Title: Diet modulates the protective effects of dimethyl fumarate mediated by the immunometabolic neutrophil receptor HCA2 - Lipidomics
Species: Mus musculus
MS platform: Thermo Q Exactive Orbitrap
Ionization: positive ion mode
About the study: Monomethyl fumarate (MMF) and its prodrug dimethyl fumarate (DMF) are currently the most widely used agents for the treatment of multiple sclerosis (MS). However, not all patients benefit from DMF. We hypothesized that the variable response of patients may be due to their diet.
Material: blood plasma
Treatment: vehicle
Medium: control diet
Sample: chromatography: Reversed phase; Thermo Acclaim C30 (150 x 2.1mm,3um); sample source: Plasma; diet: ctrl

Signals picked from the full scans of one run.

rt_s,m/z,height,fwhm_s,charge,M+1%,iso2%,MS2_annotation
1212,927.739,1.4e8,14,1,63,23,
1212,998.816,6.3e7,14,1,74,-,C65H108NO6+
1212,1807.478,3.4e7,11,1,63,-,
1212,1802.524,3.1e7,11,-,-,-,
1212,908.770,2.5e7,14,1,62,-,TG 55:7; C58H98O6 [M+NH4]+
1212,623.503,2.3e7,14,1,51,-,
1212,1827.534,1.7e7,14,1,121,-,
1212,625.518,1.3e7,21,-,-,-,
1215,820.739,1.1e8,14,1,55,15,TG 48:2; C51H94O6 [M+NH4]+
1215,547.471,2.3e7,14,1,40,-,C35H64O5 [M+H-H2O]+
1215,934.784,2.2e7,16,1,73,-,TG 57:8; C60H100O6 [M+NH4]+
1215,1782.467,2.0e7,26,-,-,-,
1215,1751.506,1.9e7,14,1,145,-,
1215,1730.437,1.2e7,8,1,132,-,
1215,1725.490,1.2e7,11,-,-,-,
1215,825.694,1.0e7,14,-,-,-,
1217,846.755,1.3e9,11,1,58,18,TG 50:3; C53H96O6 [M+NH4]+
1217,974.815,1.4e8,24,1,61,-,C63H108NO6+
1217,573.487,1.1e8,11,1,39,-,
1217,851.709,9.4e7,11,1,58,18,C53H96O6 [M+Na]+
1217,549.487,5.4e7,11,1,39,8,
1217,1701.490,4.0e7,13,1,126,79,
1217,1706.443,3.9e7,11,1,110,57,
1217,1680.430,1.9e7,8,1,134,-,
1217,1675.475,1.9e7,11,1,120,-,
1217,829.727,1.3e7,11,1,45,-,C53H97O6+
1217,1024.830,1.2e7,16,1,83,-,
1220,601.519,2.5e8,13,1,43,-,
1223,872.771,4.4e9,15,1,61,20,
1223,898.785,3.7e9,13,1,62,21,
1223,575.503,2.9e8,15,1,41,-,C37H67O4+
1223,599.503,2.5e8,13,1,41,-,
1223,877.725,1.8e8,18,1,61,-,
1223,1753.521,1.5e8,10,1,125,76,
1223,903.740,1.5e8,23,1,63,-,
1223,1727.506,1.2e8,13,1,138,80,
1223,855.744,1.0e8,13,1,61,17,
1223,1758.474,7.1e7,15,1,118,75,
1223,1779.534,6.7e7,13,1,105,70,
1223,1732.459,6.2e7,15,1,128,78,
1223,882.762,4.0e7,13,-,-,-,
1223,914.795,9.7e6,13,1,53,23,
1225,1777.522,3.1e7,12,1,114,-,
1225,1803.537,2.8e7,15,1,155,-,
1227,948.801,6.9e8,15,1,70,-,
1227,1809.493,2.4e7,12,1,106,-,
1227,1783.472,2.2e7,10,1,155,-,
1227,910.784,2.1e7,26,1,60,-,C58H104NO6+
1227,649.518,1.6e7,10,1,52,-,
1227,906.759,1.5e7,26,-,-,-,
1227,1829.551,1.4e7,18,1,118,88,
1227,1835.507,1.2e7,15,1,113,-,
1230,953.755,4.1e7,15,1,69,-,
1230,937.804,1.0e7,31,-,-,-,
1233,860.771,2.1e8,11,1,60,19,TG 51:3; C54H98O6 [M+NH4]+
1233,865.726,2.2e7,8,-,-,-,
1233,1000.832,2.2e7,18,1,77,-,C65H110NO6+
1233,891.741,1.1e7,11,1,75,-,
1235,924.800,1.2e9,19,1,65,-,
1235,886.786,1.5e8,13,1,59,19,TG 53:4; C56H100O6 [M+NH4]+
1235,929.755,1.1e8,13,1,63,22,
1235,1811.508,2.8e7,16,1,67,34,
1235,1806.554,2.8e7,18,1,60,-,
1235,625.519,2.6e7,16,1,42,-,
1235,908.776,1.3e7,21,-,-,-,
1235,928.813,1.2e7,11,-,-,-,
1238,950.814,3.1e8,21,1,66,-,
1238,834.754,1.1e8,13,1,61,-,
1238,976.831,1.0e8,13,1,71,-,
1238,912.800,3.2e7,13,1,64,-,
1238,1715.504,1.8e7,8,1,110,-,
1238,936.799,1.5e7,29,-,-,-,TG 57:7; C60H102O6 [M+NH4]+
1238,1741.517,1.4e7,13,1,122,94,
1241,829.799,1.2e9,11,1,56,17,
1241,570.547,2.2e8,11,1,39,-,
1241,822.755,1.0e8,13,1,56,18,TG 48:1; C51H96O6 [M+NH4]+
1241,523.472,6.2e7,13,-,-,-,C33H64O5 [M+H-H2O]+
1241,549.487,6.1e7,11,1,44,-,
1241,853.725,4.9e7,24,1,56,-,C53H98O6 [M+Na]+
1241,1661.539,3.5e7,8,-,-,-,
1241,1713.576,2.9e7,10,1,58,-,
1241,1691.503,2.3e7,13,1,116,70,
1241,1756.540,1.8e7,11,-,-,-,
1241,1787.502,1.3e7,34,-,-,-,
1241,1730.524,1.1e7,8,-,-,-,
1244,1686.553,4.3e7,10,1,112,68,
1244,1782.556,1.9e7,13,-,-,-,
1244,1808.575,1.5e7,15,1,88,-,
1244,1679.505,1.4e7,13,1,131,67,
1246,874.787,5.8e9,13,1,60,19,
1246,900.801,2.9e9,18,1,64,-,
1246,848.771,1.1e9,15,1,57,18,TG 50:2; C53H98O6 [M+NH4]+
1246,601.519,4.9e8,13,1,43,-,
1246,575.503,3.7e8,13,1,39,-,C37H67O4+
1246,1731.538,2.7e8,10,1,128,77,
1246,577.519,2.6e8,13,1,43,10,
1246,1757.553,1.9e8,10,1,122,76,
1246,1705.523,8.4e7,10,1,122,88,
1246,1736.489,7.9e7,13,1,122,76,
1246,1783.567,5.4e7,15,1,114,84,
1246,551.503,5.0e7,13,1,33,7,
1246,857.760,4.8e7,13,1,65,-,
1246,1710.473,2.9e7,21,1,116,78,
1246,875.879,1.9e7,13,-,-,-,
1246,938.816,9.9e6,26,-,-,-,C60H108NO6+
1248,879.741,1.9e8,16,1,59,-,C55H100O6 [M+Na]+
1248,1762.505,5.9e7,16,1,139,90,
1248,884.780,1.9e7,16,-,-,-,
1251,905.755,1.2e8,21,1,62,-,
1251,1788.520,2.3e7,18,1,108,77,
1251,627.534,1.7e7,18,1,49,-,
1253,926.816,6.1e8,21,1,64,-,
1253,688.603,6.5e7,11,1,54,-,CE 20:5; C47H74O2 [M+NH4]+
1253,1814.533,1.0e7,10,1,128,70,
1256,888.801,2.4e8,11,1,63,21,
1256,952.831,2.4e8,11,1,63,21,TG 58:6; C61H106O6 [M+NH4]+
1256,862.786,1.8e8,11,1,57,20,TG 51:2; C54H100O6 [M+NH4]+
1256,978.847,7.3e7,14,1,69,25,TG 60:7; C63H108O6 [M+NH4]+
1256,914.816,6.7e7,14,1,65,23,
1256,931.771,6.6e7,11,1,58,-,
1256,836.770,4.0e7,11,1,59,-,TG 49:1; C52H98O6 [M+NH4]+
1256,893.757,3.1e7,11,1,60,-,
1256,957.788,2.9e7,11,1,59,23,
1256,867.741,2.2e7,11,-,-,-,
1256,589.518,1.4e7,11,-,-,-,C38H69O4+
1256,810.755,1.3e7,11,-,-,-,
1259,714.618,1.2e9,11,1,54,15,
1259,1411.203,2.6e8,8,1,114,61,
1259,697.591,3.0e7,11,1,50,-,
1259,721.579,2.8e7,8,-,-,-,
1262,1599.401,1.6e7,8,1,113,58,
1264,876.802,4.4e9,13,1,60,20,TG 52:2; C55H102O6 [M+NH4]+
1264,902.817,2.3e9,13,1,64,21,
1264,577.519,5.2e8,11,1,42,9,
1264,603.534,4.9e8,11,1,43,9,
1264,881.756,2.0e8,13,1,60,19,
1264,1735.569,1.3e8,13,-,-,-,
1264,1761.584,8.6e7,11,-,-,-,
1264,1740.522,6.8e7,13,1,127,82,
1264,1573.386,5.5e7,8,1,113,65,
1264,1709.553,5.3e7,13,-,-,-,
1264,1766.538,5.2e7,11,1,117,85,
1264,1787.599,3.3e7,13,-,-,-,
1264,1578.341,2.3e7,11,1,113,-,
1264,877.716,1.8e7,11,1,32,-,
1264,859.774,1.6e7,16,1,59,-,C55H102O6 [M+H]+
1264,1548.375,1.5e7,11,1,52,-,
1267,850.786,8.6e8,13,1,61,18,
1267,928.831,4.4e8,13,1,62,21,
1267,907.771,1.2e8,16,1,68,22,C57H104O6 [M+Na]+
1267,824.770,1.2e8,11,1,53,18,
1267,551.503,8.4e7,11,1,37,7,
1267,855.742,3.7e7,11,1,58,-,
1267,933.785,2.8e7,16,1,53,-,
1267,629.550,2.7e7,11,1,40,-,
1267,1714.507,2.7e7,11,-,-,-,
1267,1792.553,2.2e7,11,1,126,88,
1267,602.522,2.1e7,11,-,-,-,
1267,1361.187,1.8e7,13,-,-,-,
1267,885.791,1.1e7,13,-,-,-,C57H105O6+
1270,664.603,6.5e7,8,1,51,12,
1270,955.851,3.3e7,14,-,-,-,
1270,728.634,1.8e7,8,1,54,-,
1270,981.868,1.1e7,22,-,-,-,
1273,1337.188,5.7e7,8,1,102,49,
1275,690.619,2.1e9,13,1,52,14,CE 20:4; C47H76O2 [M+NH4]+
1275,369.351,1.6e9,13,1,30,4,C27H45+
1275,1363.205,1.6e9,13,1,102,54,
1275,673.592,7.6e7,11,1,51,14,
1275,890.817,7.1e7,13,1,60,19,TG 53:2; C56H104O6 [M+NH4]+
1275,1041.936,3.9e7,11,1,87,-,
1275,864.801,3.2e7,13,1,54,-,
1275,287.273,1.1e7,16,1,21,-,C21H35+
1278,695.573,3.4e8,13,1,53,13,
1278,1368.156,8.0e7,13,1,109,55,
1278,916.832,3.1e7,13,1,64,-,TG 55:3; C58H106O6 [M+NH4]+
1278,838.786,1.4e7,13,1,68,-,TG 49:0; C52H100O6 [M+NH4]+
1278,2040.737,1.3e7,11,1,158,-,
1280,1377.218,1.1e8,8,-,-,-,
1280,1389.216,2.4e7,14,1,110,77,
1280,717.637,2.2e7,14,-,-,-,
1280,942.848,1.1e7,14,1,71,-,TG 57:4; C60H108O6 [M+NH4]+
1280,742.648,1.0e7,11,1,47,-,CE 24:6; C51H80O2 [M+NH4]+
1283,904.833,6.6e8,11,1,65,21,
1283,878.817,5.2e8,8,1,62,20,
1283,930.848,2.4e8,11,1,64,23,
1283,704.633,9.1e7,11,1,53,-,
1283,909.787,8.3e7,11,1,64,21,C57H106NaO6+
1283,383.367,7.0e7,11,1,29,4,
1283,605.550,6.9e7,11,1,41,-,C39H73O4+
1283,883.772,6.6e7,8,1,60,21,C55H104O6 [M+Na]+
1283,956.863,4.4e7,14,1,63,-,
1283,579.535,3.6e7,8,1,41,-,
1283,709.589,3.3e7,8,-,-,-,
1283,935.803,3.2e7,11,1,56,19,
1283,631.566,2.0e7,11,1,47,14,C41H75O4+
1283,721.589,1.1e7,11,1,55,-,
1286,852.801,1.2e8,11,1,57,-,
1286,1339.202,4.0e7,11,1,89,-,
1286,1327.203,2.9e7,14,-,-,-,
1286,1353.216,1.6e7,11,1,117,-,
1286,857.757,1.4e7,11,-,-,-,
1286,675.607,1.2e7,8,1,47,-,
1289,1289.189,2.8e8,8,1,96,46,
1289,1937.771,5.1e7,8,1,143,109,
1292,1315.205,1.8e9,11,1,99,50,C90H156NO4+
1292,666.619,1.7e9,11,1,50,12,
1292,369.351,1.7e9,11,1,30,4,C27H45+
1292,1963.787,1.5e8,11,1,148,107,
1292,1017.936,1.1e8,11,1,86,33,
1292,1298.179,2.9e7,11,1,99,-,
1292,718.649,2.5e7,17,1,51,18,
1292,1368.238,2.4e7,11,1,52,-,
1292,649.592,2.3e7,11,1,45,-,
1292,287.273,1.0e7,11,-,-,-,
1294,671.573,2.0e8,17,1,50,-,
1294,1320.157,9.6e7,14,1,96,48,
1294,1341.216,7.7e7,14,1,97,49,
1294,693.637,4.0e7,14,-,-,-,
1294,1968.734,2.7e7,14,1,145,104,
1294,892.832,1.3e7,11,1,55,-,TG 53:1; C56H106O6 [M+NH4]+
1294,944.863,1.1e7,14,1,63,-,
1297,1329.218,1.2e8,17,1,97,-,
1297,918.848,1.5e7,14,1,62,-,TG 55:2; C58H108O6 [M+NH4]+
1297,1977.802,1.1e7,17,1,153,-,
1297,698.592,1.1e7,14,-,-,-,
1297,888.838,1.0e7,20,1,63,-,
1300,383.367,5.7e7,11,1,30,-,
1300,680.633,5.6e7,11,1,48,11,
1300,1303.205,4.1e7,11,1,99,56,
1300,685.589,2.1e7,11,1,50,-,
1300,1334.173,1.7e7,11,1,103,54,
1300,862.822,1.6e7,11,1,66,-,C55H108NO5+
1300,914.853,1.1e7,14,1,67,-,
1300,1983.758,1.1e7,8,1,85,-,
1303,906.848,7.6e7,11,1,66,23,
1303,932.864,6.1e7,14,1,65,23,
1303,880.833,4.6e7,11,1,60,18,
1303,958.879,4.3e7,11,1,69,-,TG 58:3; C61H112O6 [M+NH4]+
1303,1344.234,3.7e7,17,1,61,30,
1303,397.382,3.3e7,14,1,31,5,
1303,694.648,3.2e7,14,1,52,-,
1303,1348.186,1.2e7,8,1,94,60,
1303,1357.245,1.1e7,11,-,-,-,
1303,911.804,1.1e7,11,-,-,-,
1303,1277.189,1.0e7,11,1,104,66,
1306,984.895,2.0e7,14,1,74,-,TG 60:4; C63H114O6 [M+NH4]+
1306,699.604,1.7e7,9,1,57,-,
1309,1333.320,2.6e8,8,1,97,-,
1309,1338.274,3.0e7,8,1,100,52,
1309,1352.293,1.1e7,8,1,109,56,
1311,1319.237,8.4e8,11,1,99,50,
1311,1326.278,6.7e8,11,1,97,48,
1311,668.634,3.2e8,14,1,50,13,
1311,675.677,1.4e8,11,1,50,-,
1311,1969.834,1.3e8,11,1,149,109,
1311,1019.952,8.7e7,14,1,82,31,
1311,1324.189,6.0e7,14,1,98,52,
1311,1331.229,6.0e7,22,1,88,47,
1311,1325.272,4.1e7,11,-,-,-,
1311,1026.996,3.9e7,11,-,-,-,
1311,1302.208,3.5e7,11,-,-,-,
1311,1309.249,3.2e7,19,1,79,43,
1311,1981.823,2.5e7,11,-,-,-,
1311,1974.779,1.9e7,14,1,142,-,
1314,369.351,9.0e8,14,1,30,4,C27H45+
1314,1300.263,1.4e8,11,1,93,44,
1314,1943.818,8.9e7,8,1,144,106,
1314,1950.873,5.3e7,11,1,161,-,
1314,673.589,5.2e7,17,1,50,13,
1314,916.869,1.2e7,14,1,64,-,
1317,1293.221,4.1e8,11,1,97,47,
1317,1267.206,1.2e8,17,1,95,46,
1317,1917.803,6.5e7,17,-,-,-,
1317,1298.175,4.5e7,11,1,100,44,
1317,642.618,3.8e7,11,1,45,13,
1317,1891.788,3.4e7,11,1,141,99,
1317,1920.814,3.3e7,11,-,-,-,
1317,1276.194,3.1e7,11,1,89,48,
1317,1250.178,2.2e7,11,1,101,46,
1317,1948.770,2.2e7,11,1,140,-,
1317,890.853,1.7e7,11,1,60,-,
1317,1306.221,1.4e7,11,-,-,-,
1317,1955.811,1.3e7,11,1,143,-,
1320,1307.233,3.4e7,11,1,89,-,
1320,1272.160,2.6e7,11,1,92,42,
1320,1922.752,2.4e7,11,1,143,84,
1320,960.896,2.3e7,14,1,73,-,TG 58:2; C61H114O6 [M+NH4]+
1320,383.367,1.9e7,11,1,31,-,C28H47+
1320,986.911,1.8e7,14,1,70,-,TG 60:3; C63H116O6 [M+NH4]+
1320,1896.739,1.6e7,11,1,145,97,
1320,934.880,1.6e7,11,1,66,25,
1320,908.864,1.4e7,11,1,66,23,TG 54:0; C57H110O6 [M+NH4]+
1322,1281.221,1.4e7,11,1,94,73,
1328,892.872,1.2e7,12,1,63,22,
1328,619.604,1.1e7,12,1,44,-,
1331,593.588,1.2e7,12,1,41,9,
1331,918.888,1.1e7,17,1,65,-,
1339,1323.271,2.7e7,11,1,95,49,
1339,1328.225,1.9e7,11,1,97,49,
